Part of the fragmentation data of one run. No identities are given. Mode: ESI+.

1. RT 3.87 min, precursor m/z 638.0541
89.058(25); 133.082(17); 151.071(11); 166.089(28); 169.082(10); 177.112(39); 184.076(17); 189.056(15); 199.125(24); 205.148(11); 221.136(27); 255.182(11); 264.153(18); 274.170(11); 281.147(12); 311.170(11); 325.165(12); 327.077(12); 337.200(16); 347.180(15); 349.197(15); 359.239(11); 367.228(12); 397.113(13); 433.164(11); 444.172(12); 449.255(12); 462.685(13); 544.000(12); 551.322(11); 606.314(12); 619.380(11); 635.296(13); 635.382(100); 636.342(27); 636.380(24)

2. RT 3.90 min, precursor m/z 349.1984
133.106(1); 139.011(1); 149.133(1); 151.087(1); 151.113(1); 153.094(1); 158.069(2); 163.057(1); 167.113(1); 173.129(1); 175.067(1); 179.085(1); 201.097(1); 204.116(1); 207.049(1); 210.923(2); 217.120(1); 218.178(1); 221.121(1); 231.053(1); 247.203(1); 257.153(1); 267.122(2); 269.132(1); 269.184(1); 273.144(1); 275.210(1); 305.214(2); 329.210(1); 333.029(1); 333.205(4); 333.303(1); 339.011(1); 347.184(6); 347.217(4); 349.201(100)

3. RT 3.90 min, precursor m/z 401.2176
83.085(26); 87.064(16); 89.062(17); 95.084(9); 111.081(16); 123.116(9); 125.098(19); 149.097(11); 157.012(9); 157.082(22); 167.109(10); 177.124(12); 179.070(9); 189.043(10); 189.113(18); 190.115(9); 193.123(14); 205.197(9); 213.125(11); 227.128(23); 238.099(9); 239.092(10); 244.127(9); 291.146(9); 291.814(13); 311.091(14); 317.157(11); 332.107(11); 333.191(9); 339.069(9); 342.149(9); 363.194(10); 366.243(10); 383.199(9); 399.306(16); 401.220(100)

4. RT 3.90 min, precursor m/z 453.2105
153.097(4); 163.116(5); 177.091(6); 209.081(10); 309.156(7); 335.186(22); 349.210(4); 391.246(4); 393.216(7); 433.215(5); 451.267(100); 453.212(49)

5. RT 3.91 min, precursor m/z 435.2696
99.038(3); 101.060(3); 125.098(2); 137.014(2); 157.087(3); 173.113(2); 184.120(2); 189.109(2); 191.145(2); 198.110(2); 213.026(2); 218.148(2); 221.086(2); 226.128(2); 227.127(2); 233.113(2); 238.144(2); 245.139(3); 265.140(3); 272.104(2); 316.178(3); 319.154(4); 320.151(2); 335.180(2); 348.172(2); 377.203(4); 377.236(9); 383.209(2); 391.230(2); 393.206(2); 401.226(3); 415.244(2); 417.262(4); 419.290(2); 433.251(21); 435.269(100)

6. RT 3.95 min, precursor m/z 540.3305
89.060(29); 90.058(9); 102.066(12); 133.088(35); 144.079(12); 146.094(9); 147.083(8); 149.095(9); 151.080(8); 155.102(28); 166.092(11); 177.113(24); 183.104(9); 188.103(22); 190.122(8); 199.125(19); 221.138(17); 224.133(8); 232.129(14); 249.175(8); 251.172(11); 263.134(9); 265.099(9); 267.165(8); 283.173(12); 355.122(8); 374.096(9); 409.091(10); 509.314(10); 519.321(27); 521.274(9); 524.278(8); 537.262(27); 537.338(100); 537.554(8); 538.344(43)

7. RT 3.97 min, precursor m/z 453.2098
89.058(4); 109.099(4); 133.085(5); 142.101(4); 249.071(6); 251.125(10); 281.143(4); 295.182(4); 433.245(6); 433.278(5); 435.276(4); 450.263(8); 451.266(100); 453.206(62)

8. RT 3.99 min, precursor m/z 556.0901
80.055(15); 89.058(20); 102.067(24); 111.043(13); 111.078(16); 120.081(8); 124.078(18); 125.058(9); 133.087(55); 146.093(19); 151.081(9); 155.098(8); 159.080(9); 164.106(35); 177.112(100); 199.124(17); 211.117(9); 219.109(10); 221.137(39); 233.111(8); 234.122(8); 265.177(15); 267.160(12); 289.164(9); 311.227(8); 335.185(10); 359.184(8); 400.203(8); 437.222(10); 513.146(9); 520.346(9); 522.813(8); 535.330(11); 553.240(17); 553.326(48); 554.310(24)

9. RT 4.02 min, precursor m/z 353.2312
95.080(5); 111.073(6); 119.093(6); 121.102(4); 125.092(6); 129.015(5); 139.115(4); 143.106(5); 145.049(4); 147.055(4); 149.055(5); 149.107(5); 151.074(5); 155.108(4); 177.086(4); 183.099(6); 185.134(5); 194.167(5); 205.111(4); 211.155(5); 245.022(5); 261.106(5); 262.140(5); 266.130(6); 287.145(4); 305.151(4); 316.201(4); 318.234(6); 333.179(5); 333.207(9); 334.202(7); 345.687(6); 351.140(8); 351.176(9); 351.216(54); 353.229(100)

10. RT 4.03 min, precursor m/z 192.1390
79.055(9); 100.074(8); 119.029(7); 119.051(41); 120.054(10); 133.097(6); 143.086(7); 173.129(6); 192.142(100)

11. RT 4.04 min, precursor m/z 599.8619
80.055(11); 89.060(19); 102.068(29); 108.075(9); 124.082(10); 125.003(11); 133.087(100); 139.074(17); 146.099(14); 147.071(10); 155.100(24); 157.092(10); 168.105(31); 175.107(9); 177.112(39); 190.118(9); 199.127(38); 212.136(9); 221.136(18); 225.110(12); 243.153(21); 245.068(11); 265.164(12); 267.145(12); 293.201(10); 308.180(10); 309.184(11); 369.199(12); 381.188(9); 390.244(10); 395.176(13); 596.316(17); 596.843(14); 597.230(9); 597.605(11); 598.299(10)

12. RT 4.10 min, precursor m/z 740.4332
115.037(6); 124.998(13); 167.068(6); 184.072(100); 195.108(6); 197.092(7); 211.154(6); 263.116(7); 280.132(6); 285.074(6); 297.694(7); 298.071(8); 319.181(6); 328.165(7); 339.182(7); 365.190(9); 369.154(7); 377.237(7); 381.153(6); 407.238(9); 421.221(6); 469.271(7); 471.197(6); 492.171(8); 495.155(6); 515.026(6); 535.258(7); 552.264(6); 566.144(8); 586.578(7); 723.357(8); 723.396(7); 737.436(10); 737.481(10); 738.440(14); 740.435(51)

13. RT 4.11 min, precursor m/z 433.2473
83.087(4); 97.101(5); 98.104(4); 125.095(27); 153.091(6); 171.101(16); 189.110(19); 190.115(5); 227.127(80); 228.130(8); 245.139(100); 246.144(10); 397.217(28); 398.216(7); 415.230(52); 416.231(8); 431.243(10)

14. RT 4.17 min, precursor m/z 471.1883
93.072(9); 97.087(5); 121.099(6); 127.038(6); 127.074(9); 127.109(6); 133.093(6); 135.080(6); 153.094(6); 172.057(6); 176.936(5); 184.109(6); 209.045(13); 209.083(5); 209.140(6); 213.109(9); 221.120(6); 231.788(8); 245.070(15); 245.137(13); 263.078(13); 277.099(7); 296.143(7); 301.097(16); 319.239(7); 324.117(6); 349.181(9); 357.134(5); 419.318(9); 435.277(6); 439.986(5); 468.257(16); 468.322(8); 468.720(6); 469.217(14); 471.192(100)

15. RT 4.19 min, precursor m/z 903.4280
227.061(5); 229.061(5); 245.061(4); 245.141(6); 263.078(12); 283.082(5); 301.097(17); 319.105(11); 435.241(5); 455.223(4); 471.191(100); 472.200(27); 473.195(9); 899.512(5); 901.535(6)

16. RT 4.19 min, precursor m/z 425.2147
85.064(6); 99.080(6); 101.060(6); 111.079(8); 119.003(6); 128.085(7); 135.078(9); 139.113(11); 154.051(7); 155.071(12); 156.010(7); 163.109(10); 167.092(6); 179.113(7); 185.129(6); 193.123(6); 199.106(7); 203.054(7); 205.159(7); 215.140(6); 261.043(6); 267.121(10); 287.146(7); 297.271(7); 309.072(8); 349.208(8); 379.181(6); 382.138(6); 389.265(6); 402.207(7); 407.242(10); 409.256(12); 410.209(6); 423.198(17); 423.239(24); 425.215(100)

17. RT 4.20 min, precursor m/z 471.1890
101.058(7); 124.080(4); 141.083(4); 160.121(6); 177.112(6); 194.103(5); 195.113(6); 203.067(6); 204.099(4); 205.135(4); 217.123(7); 227.059(11); 227.127(10); 239.137(6); 245.072(13); 261.112(5); 261.146(4); 263.079(11); 273.147(6); 275.185(4); 280.155(6); 283.161(6); 295.194(5); 301.097(8); 301.125(4); 319.102(9); 355.236(5); 417.280(4); 425.316(5); 436.270(5); 439.209(4); 455.223(6); 455.275(6); 469.228(11); 469.285(11); 471.191(100)

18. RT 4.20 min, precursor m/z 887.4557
131.085(5); 168.069(4); 177.092(5); 227.126(8); 241.074(5); 407.163(5); 423.258(4); 431.192(4); 441.186(4); 455.223(100); 456.230(27); 457.244(4); 465.239(6); 471.192(14); 472.195(6); 477.209(5); 483.697(4); 505.273(5); 673.342(4); 683.986(5); 883.450(4)

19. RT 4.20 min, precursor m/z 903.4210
166.092(5); 180.040(4); 187.025(4); 200.113(5); 221.155(4); 263.076(13); 269.107(5); 283.085(6); 301.095(10); 319.029(4); 319.106(5); 326.022(4); 368.151(5); 373.140(5); 445.299(5); 451.241(5); 455.230(9); 471.115(5); 471.187(100); 472.196(20); 473.197(7); 475.227(7); 477.277(6); 533.299(4); 586.136(5); 615.240(6); 664.341(5); 709.793(4); 714.566(4); 730.687(4); 768.733(6); 782.713(6); 896.786(5); 899.154(6); 901.529(10); 903.422(6)

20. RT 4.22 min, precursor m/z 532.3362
88.047(39); 89.058(76); 97.062(49); 117.085(39); 133.088(100); 148.064(35); 173.098(35); 173.117(40); 186.125(38); 189.129(36); 192.129(54); 193.113(38); 213.110(44); 218.099(38); 223.096(45); 223.132(56); 235.168(81); 247.937(35); 295.150(39); 329.179(38); 351.224(41); 379.201(46); 393.223(44); 415.205(73); 425.256(51); 439.176(45); 447.248(73); 471.191(72); 472.192(44); 477.277(47); 477.343(65); 479.344(38); 507.784(40); 514.251(42); 529.322(46); 530.312(76)

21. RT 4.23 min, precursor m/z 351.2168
82.032(5); 136.121(5); 143.112(6); 145.071(6); 147.087(5); 152.080(6); 161.097(6); 167.105(5); 187.105(8); 189.100(5); 193.105(6); 197.136(5); 199.105(5); 199.156(6); 203.129(5); 210.132(5); 216.136(6); 222.097(6); 225.069(9); 235.114(5); 235.174(5); 236.130(6); 237.036(5); 245.170(8); 251.127(7); 252.179(5); 253.140(5); 259.159(6); 260.107(5); 303.178(7); 325.757(8); 332.673(6); 333.205(7); 349.161(9); 349.201(41); 351.213(100)

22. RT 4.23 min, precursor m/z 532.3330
80.053(76); 89.065(44); 99.047(50); 115.072(48); 124.079(65); 133.087(100); 134.092(54); 163.122(46); 166.091(54); 168.102(56); 177.119(61); 202.122(41); 206.089(55); 230.873(46); 238.120(42); 243.128(46); 260.161(45); 279.170(65); 293.152(42); 299.207(44); 302.989(54); 305.142(54); 333.170(72); 363.209(42); 417.183(44); 445.255(54); 453.257(45); 459.229(60); 496.330(42); 499.266(46); 513.286(41); 515.306(41); 517.307(60); 529.284(56); 529.337(69); 530.262(68)

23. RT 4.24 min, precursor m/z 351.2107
83.040(5); 90.061(5); 99.045(4); 109.023(5); 122.099(4); 126.130(4); 151.040(4); 151.101(4); 152.068(4); 165.127(8); 166.029(6); 183.063(5); 184.103(6); 191.110(8); 193.099(4); 199.146(6); 209.118(4); 209.154(4); 217.113(6); 244.925(5); 247.120(5); 249.161(5); 253.133(8); 256.136(5); 267.098(4); 303.160(5); 307.127(5); 317.203(4); 320.201(6); 331.171(5); 333.199(6); 334.211(4); 337.999(4); 349.143(5); 349.201(30); 351.214(100)

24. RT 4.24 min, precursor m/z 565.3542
89.058(20); 109.060(12); 133.086(12); 149.101(13); 165.087(11); 177.108(10); 209.112(12); 243.107(9); 245.142(13); 251.126(10); 271.160(9); 271.199(10); 277.136(8); 285.079(10); 289.181(9); 290.127(10); 291.172(8); 293.213(9); 295.145(12); 298.676(10); 299.129(10); 305.135(9); 318.231(10); 319.161(14); 351.186(11); 387.234(33); 411.218(9); 450.278(10); 460.283(9); 527.281(12); 545.338(11); 562.314(11); 562.343(21); 562.399(9); 563.354(100); 563.438(9)

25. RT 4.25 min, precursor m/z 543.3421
89.059(71); 99.046(33); 107.068(41); 115.076(80); 117.070(34); 131.068(36); 141.050(42); 147.081(58); 153.056(43); 169.120(37); 171.143(44); 177.109(100); 189.046(37); 208.102(38); 209.112(44); 233.156(52); 249.085(38); 253.018(34); 256.178(40); 268.158(36); 275.143(34); 293.174(38); 333.168(54); 489.273(41); 491.303(42); 492.324(39); 501.253(34); 507.279(49); 508.348(56); 509.306(59); 525.301(47); 527.280(37); 532.334(59); 540.314(34); 541.269(67); 541.311(84)

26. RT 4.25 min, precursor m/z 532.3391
87.041(27); 95.051(29); 95.084(39); 99.080(27); 107.080(43); 125.093(59); 133.081(100); 149.101(28); 155.100(29); 171.119(28); 191.119(28); 209.076(26); 213.114(29); 223.060(26); 228.130(26); 245.165(26); 264.089(26); 267.076(28); 269.183(28); 272.153(28); 281.156(38); 293.188(30); 333.155(26); 335.154(28); 397.220(30); 398.084(28); 403.731(31); 459.314(32); 461.125(36); 463.468(26); 466.247(33); 476.317(28); 478.256(31); 513.194(28); 529.313(80); 530.204(28)

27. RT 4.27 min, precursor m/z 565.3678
89.062(10); 115.074(9); 123.042(9); 124.080(9); 125.098(11); 133.084(32); 137.092(8); 139.112(9); 151.117(10); 174.120(7); 177.111(16); 237.146(10); 239.149(11); 263.095(8); 263.216(8); 293.164(7); 294.148(8); 309.166(12); 311.187(8); 311.210(8); 359.262(11); 386.262(8); 410.804(8); 425.737(8); 482.266(13); 493.286(8); 505.321(11); 523.186(8); 523.298(10); 541.311(8); 544.342(8); 547.366(9); 562.290(8); 562.344(19); 563.232(15); 563.353(100)

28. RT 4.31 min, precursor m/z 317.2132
81.067(5); 95.082(4); 126.034(4); 143.091(4); 145.105(3); 149.098(14); 151.078(3); 157.092(6); 160.118(5); 163.121(4); 166.065(6); 193.099(4); 200.146(5); 211.150(6); 215.177(4); 225.156(5); 234.138(6); 237.126(4); 241.078(5); 243.214(7); 253.194(17); 259.087(5); 271.199(11); 272.120(5); 272.216(6); 273.031(4); 296.041(4); 297.147(4); 299.140(7); 299.206(11); 300.204(8); 301.221(12); 307.136(4); 315.150(6); 315.178(6); 317.211(100)

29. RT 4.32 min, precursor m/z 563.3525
80.057(18); 91.051(10); 95.088(15); 133.087(33); 147.067(10); 151.073(9); 167.072(9); 172.089(17); 174.044(9); 186.096(9); 193.121(14); 199.142(18); 205.122(9); 249.090(11); 279.185(14); 291.141(11); 325.124(9); 357.239(10); 381.188(9); 387.246(26); 389.213(9); 395.200(10); 413.222(9); 418.237(9); 447.272(16); 507.263(10); 509.273(10); 527.338(12); 529.266(13); 545.378(14); 547.282(10); 560.325(14); 560.648(9); 561.261(17); 561.343(33); 563.358(100)

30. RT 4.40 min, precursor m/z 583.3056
99.083(10); 127.111(16); 131.085(16); 145.102(10); 151.070(12); 161.111(11); 191.104(11); 197.078(13); 202.125(11); 227.133(12); 234.141(11); 250.165(10); 265.142(10); 293.144(15); 293.174(13); 298.164(11); 331.183(11); 333.168(15); 341.201(10); 395.203(19); 421.186(11); 447.242(13); 448.070(10); 508.341(10); 533.325(16); 542.322(10); 565.374(12); 567.283(10); 567.348(15); 580.262(12); 580.324(23); 580.358(26); 581.281(27); 581.327(19); 581.405(11); 583.308(100)
